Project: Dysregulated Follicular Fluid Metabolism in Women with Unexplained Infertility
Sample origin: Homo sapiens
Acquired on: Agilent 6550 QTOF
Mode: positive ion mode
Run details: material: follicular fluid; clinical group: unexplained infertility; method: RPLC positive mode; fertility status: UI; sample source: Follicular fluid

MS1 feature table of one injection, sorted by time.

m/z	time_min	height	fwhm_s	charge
141.0883	5.19	5.0e3	52	-
333.1993	5.19	4.8e3	25	-
167.1401	5.19	4.7e3	42	-
143.9963	5.19	4.5e3	420	-
101.0582	5.19	4.1e3	77	-
295.1130	5.19	3.3e3	21	-
140.1410	5.19	3.2e3	14	-
198.1095	5.19	3.1e3	21	-
265.1381	5.19	2.9e3	49	-
119.1039	5.19	2.9e3	106	-
171.0974	5.19	2.4e3	27	-
378.2422	5.19	2.3e3	35	-
111.0242	5.19	2.2e3	21	-
350.2466	5.19	2.1e3	22	-
300.2060	5.25	1.4e4	13	-
250.1972	5.25	1.3e4	21	-
287.1428	5.25	1.1e4	33	-
254.0901	5.25	1.0e4	21	-
281.1592	5.25	1.0e4	14	-
271.1847	5.25	8.7e3	18	-
477.3024	5.25	8.1e3	21	-
393.2173	5.25	7.3e3	24	-
392.2584	5.25	7.1e3	34	-
277.1371	5.25	7.1e3	24	-
640.1398	5.25	5.7e3	17	-
380.2727	5.25	5.6e3	21	-
358.2154	5.25	5.2e3	24	-
235.0931	5.25	5.0e3	24	-
638.1417	5.25	4.4e3	17	-
219.1329	5.25	3.8e3	45	-
145.0644	5.25	3.5e3	38	-
253.1384	5.25	3.4e3	73	-
406.2737	5.25	3.4e3	21	-
279.1529	5.25	3.3e3	35	-
173.1296	5.25	3.1e3	38	-
408.2541	5.25	3.0e3	32	-
210.1454	5.25	3.0e3	20	-
159.0275	5.25	2.8e3	18	-
335.1380	5.25	2.7e3	13	-
192.1356	5.25	2.6e3	69	-
